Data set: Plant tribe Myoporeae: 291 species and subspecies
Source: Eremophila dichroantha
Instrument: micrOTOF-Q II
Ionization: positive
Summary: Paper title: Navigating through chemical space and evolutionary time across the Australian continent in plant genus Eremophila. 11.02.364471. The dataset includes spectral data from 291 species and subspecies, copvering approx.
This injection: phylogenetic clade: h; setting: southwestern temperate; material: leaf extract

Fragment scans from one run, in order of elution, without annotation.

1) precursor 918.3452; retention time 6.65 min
MZ 149.0569 INT 217, MZ 175.1699 INT 45, MZ 253.0858 INT 180, MZ 254.1050 INT 49,
MZ 271.0972 INT 1000, MZ 271.2041 INT 36, MZ 272.1022 INT 150, MZ 337.2103 INT 36,
MZ 415.1379 INT 42, MZ 416.1415 INT 37, MZ 433.1474 INT 392, MZ 434.1546 INT 99,
MZ 468.1866 INT 392, MZ 469.2007 INT 153, MZ 470.2022 INT 38

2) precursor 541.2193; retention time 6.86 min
MZ 81.0709 INT 80, MZ 93.0698 INT 127, MZ 107.0854 INT 122, MZ 121.1010 INT 1000,
MZ 123.1132 INT 118, MZ 127.0375 INT 105, MZ 133.1041 INT 73, MZ 139.1118 INT 115,
MZ 149.0649 INT 157, MZ 149.0954 INT 604, MZ 150.0976 INT 99, MZ 167.0710 INT 90,
MZ 167.1066 INT 359, MZ 168.1076 INT 102, MZ 175.0365 INT 100, MZ 177.0529 INT 562,
MZ 178.0571 INT 118, MZ 195.0636 INT 218, MZ 311.1482 INT 157, MZ 325.1381 INT 128,
MZ 325.1963 INT 80, MZ 343.1515 INT 118

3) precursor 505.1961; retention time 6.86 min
MZ 85.0218 INT 57, MZ 121.0664 INT 63, MZ 121.1020 INT 147, MZ 147.0411 INT 54,
MZ 149.0583 INT 92, MZ 149.0952 INT 61, MZ 177.0540 INT 70, MZ 297.1422 INT 50,
MZ 331.0803 INT 1000, MZ 332.0807 INT 158, MZ 451.1897 INT 61

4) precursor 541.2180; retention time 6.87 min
MZ 81.0664 INT 120, MZ 97.0243 INT 64, MZ 107.0870 INT 135, MZ 121.1012 INT 1000,
MZ 122.1019 INT 136, MZ 123.1166 INT 88, MZ 125.0570 INT 101, MZ 149.0606 INT 168,
MZ 149.0963 INT 595, MZ 167.1080 INT 436, MZ 175.0351 INT 80, MZ 177.0538 INT 694,
MZ 178.0597 INT 67, MZ 195.0634 INT 201, MZ 196.0802 INT 72, MZ 283.1530 INT 76,
MZ 293.1341 INT 79, MZ 311.1503 INT 138, MZ 325.1496 INT 78, MZ 325.2023 INT 92,
MZ 329.1633 INT 84, MZ 343.1565 INT 81

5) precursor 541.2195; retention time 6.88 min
MZ 81.0682 INT 99, MZ 93.0707 INT 52, MZ 95.0840 INT 71, MZ 107.0835 INT 58,
MZ 121.1016 INT 1000, MZ 122.1055 INT 141, MZ 123.1148 INT 141, MZ 127.0341 INT 59,
MZ 149.0557 INT 155, MZ 149.0944 INT 569, MZ 150.1013 INT 122, MZ 167.1064 INT 443,
MZ 168.1120 INT 87, MZ 175.0414 INT 101, MZ 177.0550 INT 651, MZ 178.0569 INT 89,
MZ 195.0641 INT 193, MZ 293.1353 INT 58, MZ 311.1523 INT 140, MZ 325.1462 INT 55,
MZ 329.1494 INT 65, MZ 343.1525 INT 61

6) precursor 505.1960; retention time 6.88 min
MZ 121.0649 INT 59, MZ 121.0969 INT 87, MZ 123.1159 INT 35, MZ 147.0399 INT 47,
MZ 149.0934 INT 79, MZ 177.0498 INT 106, MZ 190.0852 INT 40, MZ 251.1575 INT 38,
MZ 323.1131 INT 70, MZ 323.2121 INT 35, MZ 325.1444 INT 34, MZ 331.0818 INT 1000,
MZ 331.1757 INT 45, MZ 332.0736 INT 116

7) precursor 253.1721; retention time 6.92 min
MZ 79.0516 INT 45, MZ 81.0694 INT 69, MZ 83.0520 INT 61, MZ 85.0646 INT 79,
MZ 91.0541 INT 65, MZ 93.0706 INT 84, MZ 95.0886 INT 62, MZ 105.0338 INT 53,
MZ 105.0720 INT 93, MZ 107.0860 INT 93, MZ 109.0631 INT 49, MZ 109.1009 INT 51,
MZ 119.0845 INT 131, MZ 121.0982 INT 70, MZ 131.0488 INT 1000, MZ 132.0545 INT 96,
MZ 133.0999 INT 93, MZ 147.1129 INT 54, MZ 159.1151 INT 56, MZ 175.1423 INT 56,
MZ 193.1219 INT 106, MZ 227.0723 INT 43

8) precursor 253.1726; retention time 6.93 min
MZ 79.0548 INT 97, MZ 81.0704 INT 81, MZ 83.0513 INT 51, MZ 85.0616 INT 84,
MZ 91.0566 INT 75, MZ 95.0848 INT 85, MZ 99.0463 INT 53, MZ 105.0731 INT 145,
MZ 107.0840 INT 88, MZ 108.0885 INT 48, MZ 119.0833 INT 106, MZ 121.1000 INT 52,
MZ 123.0835 INT 78, MZ 131.0496 INT 1000, MZ 132.0533 INT 102, MZ 133.0996 INT 83,
MZ 135.1175 INT 56, MZ 147.1150 INT 91, MZ 161.1320 INT 61, MZ 175.1099 INT 78,
MZ 175.1490 INT 82, MZ 193.1190 INT 128

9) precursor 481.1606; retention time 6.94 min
MZ 81.0333 INT 114, MZ 97.0291 INT 107, MZ 105.0344 INT 1000, MZ 106.0355 INT 115,
MZ 109.0278 INT 173, MZ 109.0627 INT 90, MZ 123.0439 INT 150, MZ 127.0394 INT 276,
MZ 127.0681 INT 91, MZ 141.0600 INT 71, MZ 145.0525 INT 105, MZ 147.0442 INT 91,
MZ 151.0724 INT 94, MZ 163.0636 INT 60, MZ 179.0690 INT 309, MZ 197.0812 INT 708,
MZ 215.0890 INT 149, MZ 249.0747 INT 926, MZ 250.0835 INT 87, MZ 267.0866 INT 689,
MZ 268.0855 INT 103, MZ 317.0635 INT 70

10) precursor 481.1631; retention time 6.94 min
MZ 85.0284 INT 112, MZ 97.0272 INT 79, MZ 105.0340 INT 1000, MZ 106.0375 INT 127,
MZ 109.0282 INT 63, MZ 109.0611 INT 40, MZ 123.0454 INT 134, MZ 127.0371 INT 205,
MZ 145.0493 INT 116, MZ 147.0509 INT 49, MZ 151.0790 INT 38, MZ 177.0551 INT 51,
MZ 179.0680 INT 336, MZ 197.0833 INT 386, MZ 198.0949 INT 40, MZ 215.0910 INT 97,
MZ 249.0788 INT 501, MZ 250.0784 INT 122, MZ 251.0820 INT 40, MZ 267.0889 INT 545,
MZ 268.0931 INT 120, MZ 317.0652 INT 54

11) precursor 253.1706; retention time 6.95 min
MZ 81.0684 INT 82, MZ 91.0535 INT 61, MZ 93.0692 INT 116, MZ 95.0875 INT 78,
MZ 97.0634 INT 46, MZ 99.0479 INT 56, MZ 105.0334 INT 66, MZ 105.0670 INT 96,
MZ 107.0847 INT 127, MZ 121.0653 INT 54, MZ 123.0803 INT 61, MZ 131.0498 INT 1000,
MZ 132.0544 INT 120, MZ 133.1015 INT 94, MZ 135.1219 INT 62, MZ 147.1128 INT 45,
MZ 157.1022 INT 45, MZ 159.1155 INT 65, MZ 165.1280 INT 58, MZ 175.1527 INT 57,
MZ 193.1223 INT 64, MZ 193.1505 INT 65

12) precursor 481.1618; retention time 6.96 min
MZ 85.0274 INT 77, MZ 97.0289 INT 142, MZ 105.0341 INT 1000, MZ 106.0365 INT 102,
MZ 109.0306 INT 142, MZ 109.0608 INT 53, MZ 123.0462 INT 176, MZ 127.0392 INT 220,
MZ 145.0486 INT 90, MZ 151.0775 INT 79, MZ 161.0570 INT 58, MZ 177.0552 INT 47,
MZ 179.0706 INT 407, MZ 180.0734 INT 57, MZ 197.0809 INT 622, MZ 198.0819 INT 56,
MZ 215.0914 INT 121, MZ 231.0684 INT 46, MZ 249.0762 INT 718, MZ 250.0799 INT 118,
MZ 267.0873 INT 599, MZ 268.0891 INT 122
